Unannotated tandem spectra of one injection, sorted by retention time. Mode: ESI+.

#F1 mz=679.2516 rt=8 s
337.105:48 338.109:9 365.136:100 366.140:19 367.141:3

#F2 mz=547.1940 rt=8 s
233.078:13 234.082:2 337.104:100 338.108:23 339.114:2

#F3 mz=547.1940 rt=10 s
233.078:13 234.081:2 337.105:100 338.108:23 339.107:3

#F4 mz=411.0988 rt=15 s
101.009:4 119.019:10 137.030:4 143.019:15 145.033:6 155.019:8 161.029:31 163.027:4 163.046:3 167.016:5 169.034:18 171.032:3 173.029:10 174.034:3 185.029:22 187.044:31 188.046:8 197.030:13 203.039:24 204.040:3 205.042:4 215.039:12 227.039:9 233.062:5 239.036:4 245.050:100 246.051:20 247.050:16 257.046:4 263.061:95 264.062:22 265.058:16 305.073:19 306.075:6 383.103:9 411.102:3

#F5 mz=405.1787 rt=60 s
105.034:4 143.106:2 147.034:2 149.063:4 167.071:2 171.082:3 181.054:10 182.055:2 199.063:40 200.067:7 217.074:100 218.077:8 219.134:2 227.059:8 235.086:29 236.084:2 245.070:74 246.072:6 263.080:37 264.085:3 271.127:2 341.159:3

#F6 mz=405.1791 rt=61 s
86.097:3 105.033:6 116.073:3 125.097:3 127.008:3 149.063:6 159.033:3 181.055:9 199.064:46 200.066:5 217.075:100 218.077:8 227.058:8 235.085:46 236.089:8 240.091:3 245.068:74 246.074:6 263.080:45 264.089:5 341.146:3 341.165:4

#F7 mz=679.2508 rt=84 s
337.104:49 338.108:11 365.135:100 366.139:17 367.144:3

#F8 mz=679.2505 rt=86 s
171.111:3 300.155:3 337.103:49 338.107:11 365.135:100 366.138:26 367.141:2

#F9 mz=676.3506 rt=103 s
143.117:4 149.060:5 163.075:12 171.114:5 189.122:3 282.104:2 300.121:2 300.156:3 337.104:54 338.107:8 365.134:100 366.139:18 369.178:3 371.154:2 387.188:2 399.186:2 470.219:4

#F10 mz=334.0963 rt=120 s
105.034:26 106.037:3 149.060:100 150.062:12

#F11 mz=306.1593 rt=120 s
137.061:90 138.062:42 197.011:17 306.159:100

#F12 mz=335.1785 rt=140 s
70.068:3 86.097:6 105.034:36 106.037:12 110.072:5 127.088:4 129.101:3 130.092:2 137.059:16 147.114:2 149.060:100 150.064:46 151.064:5 167.070:20 168.070:3 179.001:3 197.014:4 215.021:7 219.052:2 240.171:4 244.165:4 268.166:3

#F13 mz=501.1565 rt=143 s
84.048:6 86.099:7 101.069:8 105.035:7 129.103:13 130.085:7 143.119:21 145.049:6 147.114:9 149.064:6 171.111:5 181.051:5 182.070:4 201.120:6 215.022:4 221.129:13 222.122:4 225.123:6 249.119:4 251.141:9 275.170:7 279.134:5 283.147:4 286.135:7 317.085:5 337.097:5 348.154:4 364.149:21 365.160:6 376.199:15 391.210:6 394.159:10 501.157:100

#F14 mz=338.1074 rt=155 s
70.067:27 84.045:31 86.098:46 105.034:58 110.072:100 120.080:35 127.089:31 136.076:27 143.117:27 180.075:73 201.095:27 240.170:74 244.164:38 268.165:36 338.107:79

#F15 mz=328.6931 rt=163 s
70.067:9 72.083:2 84.083:4 86.097:5 104.053:6 105.034:32 126.052:3 129.102:6 130.068:5 130.086:3 132.104:4 136.076:9 147.112:10 149.060:100 157.133:4 169.133:3 173.128:4 175.089:8 203.082:3 217.074:2 226.154:4 233.147:3 240.173:2 244.166:25

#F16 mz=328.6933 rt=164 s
70.067:6 72.081:3 84.081:2 86.097:5 98.062:3 104.052:6 105.034:33 126.056:3 129.103:5 130.069:4 130.087:4 136.077:4 147.112:12 149.059:100 169.131:7 173.129:2 175.090:6 203.086:2 226.153:3 233.146:2 240.168:4 244.166:21 245.170:2

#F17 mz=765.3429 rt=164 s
173.128:22 175.090:7 201.122:50 203.085:24 221.075:16 249.110:6 272.160:100 273.163:11 274.121:25 292.117:7 298.175:7 327.201:7 343.143:10 343.196:11 345.155:11 361.152:7 363.150:9 375.207:7 385.189:8 403.198:19 414.230:10 429.218:8 432.202:7 446.243:10 456.225:16 474.236:34 475.239:8 494.191:8 501.266:6 517.281:8 527.264:11 545.274:21 546.275:8 565.227:8 632.304:11 765.342:23

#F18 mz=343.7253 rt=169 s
77.042:3 84.083:9 86.098:19 91.058:2 95.053:3 102.054:3 105.034:100 106.037:9 120.081:25 123.081:3 126.054:11 129.102:10 130.087:13 147.112:12 149.060:2 155.074:3 157.100:3 157.131:5 163.075:96 164.078:12 173.092:5 181.048:20 185.128:2 199.179:8 201.121:6 227.176:4 240.130:2 241.136:3 249.119:4 258.142:6 259.087:3 276.153:7 277.115:4 307.202:13 308.207:3 324.910:2

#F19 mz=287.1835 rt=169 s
74.063:4 84.047:13 86.098:19 91.055:5 103.053:6 107.050:28 120.056:4 123.044:4 130.051:19 133.066:4 135.081:17 137.061:4 154.060:5 155.118:4 163.075:20 164.078:5 167.070:100 168.075:15 170.044:4 180.077:8 187.110:4 193.085:7 195.101:20 199.182:14 227.175:7

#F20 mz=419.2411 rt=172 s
70.068:21 86.098:66 104.054:7 110.072:100 138.065:7 150.058:34 153.102:32 154.104:7 156.114:6 157.133:65 158.093:12 166.061:15 173.128:87 175.119:56 178.132:9 185.126:8 201.106:23 201.121:22 213.133:15 221.099:15 223.154:43 234.121:6 241.111:12 251.148:19 252.079:13 263.135:6 269.105:41 271.174:14 288.202:20 297.100:10 327.181:27 327.683:7 366.158:23 382.191:6 408.233:25 409.237:8

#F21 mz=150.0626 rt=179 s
77.040:20 95.050:28 96.053:3 105.035:100 106.038:10 123.081:2 139.007:2 143.003:4 150.063:4

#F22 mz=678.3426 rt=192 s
86.098:3 120.081:30 173.128:6 183.112:4 199.106:4 201.123:13 207.110:4 212.101:3 217.118:63 218.120:6 234.122:4 235.106:6 253.117:3 255.095:4 262.118:13 297.105:11 304.127:3 313.150:4 314.134:5 330.180:17 331.159:13 337.103:44 338.108:9 345.137:3 348.193:6 349.151:6 365.134:100 366.138:18 367.140:3 417.212:8 418.217:4 434.243:5 462.233:18 463.237:6 661.309:3 678.344:13

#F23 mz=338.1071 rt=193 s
84.083:20 86.096:25 105.037:25 110.067:20 120.080:71 130.086:38 141.101:36 169.100:19 183.038:17 229.151:27 338.109:100

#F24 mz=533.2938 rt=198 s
72.083:14 84.081:3 86.098:27 87.101:3 129.102:11 130.087:8 136.076:21 147.112:21 185.164:100 186.167:14 189.087:6 199.071:8 201.122:6 213.159:58 214.161:7 217.081:10 229.117:13 249.112:3 251.101:6 292.164:3 293.148:2 310.175:39 311.178:8 312.157:2 312.226:4 314.097:9 328.186:6 330.165:5 332.107:10 425.203:11 427.180:4 445.192:9 446.196:2 508.238:2 526.248:13 527.249:4

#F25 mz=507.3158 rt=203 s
72.083:2 86.098:14 136.077:2 181.050:3 182.081:5 185.165:7 199.179:25 200.184:4 213.161:3 227.174:16 228.178:2 267.156:100 268.159:6 281.148:6

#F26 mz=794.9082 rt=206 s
72.083:7 86.098:5 129.102:11 132.101:7 136.076:65 137.078:6 199.106:5 201.123:9 227.101:9 229.118:14 235.143:100 236.145:15 242.184:6 247.121:9 259.093:9 263.138:93 264.141:16 284.122:4 304.149:4 358.159:14 362.206:17 392.182:4 399.151:11 400.153:4 471.246:5 491.245:9 521.222:5 530.243:38 531.247:13 533.161:4 620.288:8 698.373:4 728.342:23 729.350:11 733.373:7 794.909:13

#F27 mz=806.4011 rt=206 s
87.057:7 171.113:7 199.106:7 207.110:16 212.103:9 230.112:8 235.107:16 242.148:11 243.133:13 260.159:22 295.139:7 301.098:6 309.154:16 319.104:14 327.164:23 349.150:24 350.151:5 361.208:9 440.246:11 441.226:8 446.198:6 458.260:100 459.263:25 460.264:6 529.238:6 545.262:22 546.264:9 547.216:13 563.235:8 572.301:19 657.297:9 675.307:13 676.305:7 788.391:6 789.384:6 806.400:35

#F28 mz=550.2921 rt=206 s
72.083:3 86.098:3 97.030:2 120.081:11 129.102:3 166.086:12 167.085:2 169.096:6 171.113:4 181.049:5 203.101:4 231.096:4 233.078:3 265.153:5 267.155:14 268.160:5 285.129:100 286.132:21 287.106:8 291.120:6 303.129:3 305.134:4 307.149:6 308.157:3 309.164:2 319.103:2 320.158:2 321.138:4 337.103:14 338.106:5 338.168:3 421.245:4 433.243:9 434.247:2 451.254:5 547.210:4

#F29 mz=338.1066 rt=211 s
86.099:66 105.033:45 111.080:22 120.080:90 129.103:27 143.118:39 149.058:27 163.077:42 191.107:29 239.125:25 245.066:59 263.080:48 265.146:27 293.143:23 323.177:32 336.189:28 338.108:100

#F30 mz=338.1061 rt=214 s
86.098:49 89.061:28 105.033:44 125.107:63 143.119:26 153.047:25 165.091:35 167.069:34 227.061:29 267.155:34 338.106:100

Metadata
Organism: Homo sapiens
Acquired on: maXis
Preparation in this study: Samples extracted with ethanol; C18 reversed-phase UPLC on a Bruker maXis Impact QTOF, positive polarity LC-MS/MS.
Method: C18 RP-UPLC maXis Impact positive mode
Clinical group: healthy late preterm infant
Material: oral cavity swab
